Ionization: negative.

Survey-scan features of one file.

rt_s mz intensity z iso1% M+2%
156 144.890 3.6e1 - - -
156 366.710 3.1e1 - - -
156 220.824 2.1e1 - - -
156 445.662 1.7e1 - - -
157 250.938 4.1e1 - - -
157 144.894 2.2e1 - - -
157 140.895 2.2e1 - - -
157 595.575 1.6e1 - - -
159 447.662 2.5e1 - - -
159 145.894 2.2e1 - - -
159 418.776 2.0e1 - - -
160 214.821 1.6e1 - - -
160 216.817 1.1e1 - - -
162 270.854 2.2e1 - - -
162 238.856 2.2e1 - - -
162 140.897 2.1e1 - - -
162 202.886 1.9e1 - - -
162 237.865 1.7e1 - - -
163 344.850 2.1e1 - - -
163 359.712 1.7e1 - - -
163 367.715 1.5e1 - - -
164 316.761 1.2e1 - - -
165 188.880 1.6e1 - - -
165 236.860 1.2e1 - - -
167 310.776 3.7e1 - - -
167 217.819 1.6e1 - - -
169 137.006 3.0e1 - - -
171 363.711 2.5e1 - - -
171 530.681 1.9e1 - - -
171 140.893 1.8e1 - - -
174 301.777 3.1e1 - - -
174 309.779 2.1e1 - - -
174 187.884 1.2e1 - - -
175 360.711 2.9e1 - - -
175 247.933 1.9e1 - - -
175 570.694 1.3e1 - - -
176 246.926 3.9e1 - - -
178 239.863 1.7e1 - - -
179 144.890 2.8e1 - - -
179 163.884 1.8e1 - - -
179 500.621 1.1e1 - - -
180 143.891 1.9e1 - - -
181 429.794 2.3e1 - - -
181 390.796 2.2e1 - - -
181 340.850 1.9e1 - - -
182 363.711 2.8e1 - - -
182 246.851 2.4e1 - - -
182 145.893 2.1e1 - - -
182 416.739 1.7e1 - - -
183 143.893 2.3e1 - - -
183 406.709 1.9e1 - - -
183 611.122 1.5e1 - - -
183 101.964 1.4e1 - - -
184 246.931 3.1e1 - - -
184 492.709 2.2e1 - - -
184 359.709 2.0e1 - - -
184 216.823 1.8e1 - - -
184 116.923 1.1e1 - - -
185 240.863 3.7e1 - - -
185 248.858 1.6e1 - - -
186 394.814 1.4e1 - - -
187 238.857 2.3e1 - - -
187 217.820 1.8e1 - - -
188 447.667 1.6e1 - - -
189 166.886 1.8e1 - - -
190 401.797 1.1e1 - - -
191 247.930 2.0e1 - - -
192 202.886 2.8e1 - - -
193 609.126 3.6e1 - - -
193 298.789 3.2e1 - - -
193 220.819 2.5e1 - - -
195 364.714 2.7e1 - - -
196 301.776 3.6e1 - - -
196 140.893 2.7e1 - - -
196 144.894 2.5e1 - - -
196 190.881 2.4e1 - - -
196 217.823 1.4e1 - - -
197 310.778 4.0e1 - - -
197 418.775 2.1e1 - - -
197 514.702 1.3e1 - - -
198 238.861 2.0e1 - - -
198 148.894 1.7e1 - - -
199 301.784 3.5e1 - - -
205 248.929 3.8e1 - - -
205 250.932 2.8e1 - - -
205 102.961 1.0e1 - - -
206 299.779 3.1e1 - - -
206 144.891 2.9e1 - - -
206 190.884 2.4e1 - - -
206 270.854 2.2e1 - - -
206 396.815 1.7e1 - - -
207 240.857 3.0e1 - - -
207 140.895 2.3e1 - - -
209 300.780 3.9e1 - - -
210 137.005 3.6e1 - - -
210 148.895 2.2e1 - - -
210 246.854 2.0e1 - - -
218 137.005 2.3e1 - - -
219 746.973 2.5e1 - - -
220 307.774 3.7e1 - - -
221 531.699 1.9e1 - - -
224 359.708 2.1e1 - - -
225 310.775 3.6e1 - - -
225 238.860 2.1e1 - - -
225 312.775 2.0e1 - - -
226 429.798 2.2e1 - - -
226 166.882 1.4e1 - - -
228 137.003 2.4e1 - - -
228 142.893 2.4e1 - - -
229 145.893 1.5e1 - - -
230 240.859 4.0e1 - - -
231 242.855 3.1e1 - - -
231 299.776 2.3e1 - - -
232 244.851 2.7e1 - - -
235 385.996 3.5e1 - - -
236 879.880 3.3e1 - - -
236 876.870 3.3e1 - - -
238 144.890 3.3e1 - - -
239 248.932 4.1e1 - - -
239 143.893 3.5e1 - - -
239 238.861 2.5e1 - - -
240 300.779 4.1e1 - - -
240 192.883 1.4e1 - - -
241 137.005 2.4e1 - - -
241 163.886 1.6e1 - - -
242 166.883 1.4e1 - - -
243 1152.222 3.0e1 - - -
243 360.711 2.7e1 - - -
243 342.839 1.8e1 - - -
244 242.854 2.6e1 - - -
244 188.878 1.6e1 - - -
245 202.887 2.8e1 - - -
246 247.931 2.5e1 - - -
246 359.706 2.0e1 - - -
246 184.883 2.0e1 - - -
246 312.770 1.8e1 - - -
246 133.008 1.6e1 - - -
246 372.715 1.0e1 - - -
247 246.931 3.1e1 - - -
247 549.271 2.5e1 - - -
247 187.881 1.8e1 - - -
247 538.704 1.0e1 - - -
248 531.702 2.0e1 - - -
248 189.885 1.5e1 - - -
250 102.931 1.5e1 - - -
251 142.891 2.5e1 - - -
251 296.788 2.5e1 - - -
252 143.896 2.6e1 - - -
253 830.940 3.6e1 - - -
253 250.936 3.1e1 - - -
253 1008.819 2.3e1 - - -
253 243.851 2.1e1 - - -
254 270.857 2.6e1 - - -
256 717.006 4.0e1 - - -
256 821.947 2.7e1 - - -
256 817.970 2.1e1 - - -
257 116.926 1.6e1 - - -
259 301.778 3.7e1 - - -
259 242.860 3.1e1 - - -
259 246.848 2.7e1 - - -
259 202.887 2.4e1 - - -
259 145.894 1.9e1 - - -
260 174.888 1.4e1 - - -
261 299.778 3.4e1 - - -
261 390.794 2.4e1 - - -
261 137.003 2.2e1 - - -
261 101.964 1.4e1 - - -
261 216.823 1.2e1 - - -
263 551.291 4.1e1 - - -
263 310.775 3.1e1 - - -
263 242.854 3.1e1 - - -
263 365.707 2.4e1 - - -
263 420.778 1.2e1 - - -
264 166.885 2.0e1 - - -
264 368.724 1.9e1 - - -
264 401.798 1.8e1 - - -
265 360.709 2.5e1 - - -
265 387.219 2.3e1 - - -
265 217.824 2.0e1 - - -
267 298.784 3.6e1 - - -
267 366.705 1.7e1 - - -
267 192.879 9.1e0 - - -
268 533.286 4.2e1 - - -
268 246.930 2.9e1 - - -
268 270.856 2.4e1 - - -
269 148.896 2.4e1 - - -
269 184.884 1.3e1 - - -
270 362.716 3.4e1 - - -
270 242.862 2.9e1 - - -
270 361.706 2.5e1 - - -
270 244.852 2.3e1 - - -
271 250.932 2.8e1 - - -
271 218.820 2.0e1 - - -
274 753.028 3.9e1 - - -
274 623.152 2.9e1 - - -
274 137.005 2.6e1 - - -
275 535.286 2.8e1 - - -
275 237.865 1.9e1 - - -
279 551.293 2.3e1 - - -
279 489.225 2.2e1 - - -
279 148.896 2.0e1 - - -
279 588.589 1.4e1 - - -
280 535.302 2.8e1 - - -
281 244.850 2.9e1 - - -
282 344.842 2.5e1 - - -
282 401.791 1.5e1 - - -
282 557.637 1.3e1 - - -
283 240.857 3.9e1 - - -
283 190.883 2.3e1 - - -
283 375.712 1.2e1 - - -
283 507.607 1.2e1 - - -
283 508.593 1.1e1 - - -
284 142.890 2.0e1 - - -
284 222.824 1.9e1 - - -
285 217.826 1.9e1 - - -
285 511.616 1.1e1 - - -
286 322.747 2.1e1 - - -
286 340.854 1.8e1 - - -
286 174.891 1.7e1 - - -
287 585.183 3.6e1 - - -
287 140.894 2.7e1 - - -
287 246.849 2.5e1 - - -
287 531.710 2.4e1 - - -
287 390.797 1.7e1 - - -
288 360.724 2.6e1 - - -
289 143.894 3.3e1 - - -
289 298.788 3.0e1 - - -
289 246.927 2.9e1 - - -
289 140.896 2.6e1 - - -
289 243.851 2.0e1 - - -
291 478.948 3.5e1 - - -
291 638.834 2.4e1 - - -
291 123.963 1.6e1 - - -
291 247.931 1.4e1 - - -
292 583.874 4.1e1 - - -
292 114.999 3.9e1 - - -
292 190.881 3.3e1 - - -
292 166.887 2.1e1 - - -
293 148.895 1.9e1 - - -
293 219.823 1.5e1 - - -
294 609.128 3.4e1 - - -
294 242.855 3.3e1 - - -
294 237.861 1.7e1 - - -
295 187.882 2.0e1 - - -
295 102.932 2.0e1 - - -
296 296.779 2.1e1 - - -
296 214.824 1.0e1 - - -
298 300.775 3.8e1 - - -
298 301.780 3.8e1 - - -
298 402.802 9.2e0 - - -
300 248.931 3.5e1 - - -
300 366.718 2.5e1 - - -
300 145.892 2.0e1 - - -
300 445.668 1.5e1 - - -
300 174.889 1.1e1 - - -
301 310.774 4.0e1 - - -
301 146.892 4.0e1 - - -
301 202.885 2.5e1 - - -
301 186.883 1.3e1 - - -
302 363.720 2.8e1 - - -
302 533.293 2.6e1 - - -
302 102.961 1.2e1 - - -
303 298.787 2.6e1 - - -
303 517.053 2.5e1 - - -
303 429.191 2.2e1 - - -
304 575.287 2.6e1 - - -
304 436.031 1.5e1 - - -
305 116.924 2.2e1 - - -
305 239.862 1.3e1 - - -
306 220.819 2.2e1 - - -
307 250.940 2.9e1 - - -
308 363.713 2.4e1 - - -
308 217.822 1.5e1 - - -
309 299.776 2.5e1 - - -
309 447.663 1.7e1 - - -
310 585.188 3.5e1 - - -
310 362.711 2.9e1 - - -
310 531.700 2.6e1 - - -
310 216.819 1.3e1 - - -
310 180.939 1.1e1 - - -
311 240.859 3.7e1 - - -
311 494.709 2.0e1 - - -
311 322.745 1.5e1 - - -
311 184.887 1.3e1 - - -
312 310.775 3.2e1 - - -
312 102.931 1.7e1 - - -
313 202.888 2.6e1 - - -
314 303.779 3.5e1 - - -
314 190.884 2.6e1 - - -
314 148.897 2.1e1 - - -
314 490.767 1.8e1 - - -
314 163.889 1.6e1 - - -
316 247.931 1.9e1 - - -
316 259.817 1.8e1 - - -
316 523.648 1.5e1 - - -
316 217.816 1.4e1 - - -
316 174.894 1.2e1 - - -
317 301.782 3.2e1 - - -
317 216.826 1.8e1 - - -
317 528.669 1.0e1 - - -
318 250.935 3.8e1 - - -
318 145.892 2.5e1 - - -
318 243.851 2.0e1 - - -
319 242.858 2.6e1 - - -
319 368.719 2.3e1 - - -
319 359.700 2.1e1 - - -
319 410.731 1.5e1 - - -
319 262.820 1.3e1 - - -
320 360.713 2.5e1 - - -
320 296.786 2.4e1 - - -
320 451.663 1.6e1 - - -
321 449.672 1.9e1 - - -
321 506.618 1.5e1 - - -
321 214.824 1.5e1 - - -
321 439.663 1.3e1 - - -
321 517.285 1.1e1 - - -
322 220.823 3.0e1 - - -
322 340.849 2.5e1 - - -
323 508.607 1.5e1 - - -
323 320.752 1.5e1 - - -
323 430.778 1.3e1 - - -
324 759.255 2.2e1 - - -
324 101.965 1.8e1 - - -
324 667.539 1.3e1 - - -
325 533.685 2.2e1 - - -
325 447.676 1.9e1 - - -
325 402.697 1.2e1 - - -
325 586.593 1.1e1 - - -
326 148.893 2.0e1 - - -
326 342.842 1.9e1 - - -
326 593.590 1.3e1 - - -
329 299.776 3.1e1 - - -
329 102.934 2.6e1 - - -
329 142.892 2.2e1 - - -
329 322.749 2.1e1 - - -
329 247.931 1.7e1 - - -
329 395.723 1.4e1 - - -
330 216.819 1.6e1 - - -
330 670.563 1.0e1 - - -
331 310.781 3.6e1 - - -
331 270.852 2.8e1 - - -
331 214.821 1.6e1 - - -
331 358.708 1.5e1 - - -
331 437.662 1.0e1 - - -
332 364.719 3.2e1 - - -
332 217.823 1.8e1 - - -
332 392.792 1.7e1 - - -
332 319.749 1.5e1 - - -
333 244.849 2.9e1 - - -
333 184.885 1.9e1 - - -
333 503.723 1.5e1 - - -
334 298.781 3.8e1 - - -
334 190.886 2.4e1 - - -
334 531.714 1.8e1 - - -
334 443.687 1.5e1 - - -
334 441.664 1.4e1 - - -
334 101.962 1.2e1 - - -
335 190.881 2.6e1 - - -
335 448.663 2.2e1 - - -
335 187.885 1.6e1 - - -
336 306.852 9.8e0 - - -
337 242.856 3.0e1 - - -
337 222.823 2.5e1 - - -
337 564.686 1.4e1 - - -
338 102.964 1.5e1 - - -
338 192.883 1.1e1 - - -
339 310.775 3.5e1 - - -
339 116.925 2.6e1 - - -
339 188.880 2.5e1 - - -
339 320.745 1.9e1 - - -
340 362.715 2.8e1 - - -
340 427.144 1.2e1 - - -
341 220.820 2.6e1 - - -
341 163.881 2.1e1 - - -
341 184.888 1.7e1 - - -
342 144.891 4.1e1 - - -
342 270.857 2.6e1 - - -
342 296.782 2.3e1 - - -
343 240.857 4.0e1 - - -
343 140.895 3.1e1 - - -
343 531.699 2.4e1 - - -
343 187.881 1.5e1 - - -
344 301.777 3.7e1 - - -
344 176.888 1.2e1 - - -
345 202.887 3.5e1 - - -
345 218.822 2.3e1 - - -
345 222.819 1.7e1 - - -
346 248.931 3.3e1 - - -
346 342.842 2.0e1 - - -
347 246.933 2.3e1 - - -
347 296.792 1.8e1 - - -
348 145.893 2.3e1 - - -
349 298.784 3.5e1 - - -
349 270.854 2.9e1 - - -
349 246.852 2.4e1 - - -
349 187.883 1.5e1 - - -
349 486.666 1.3e1 - - -
349 189.881 1.2e1 - - -
350 734.266 2.6e1 - - -
350 450.683 2.1e1 - - -
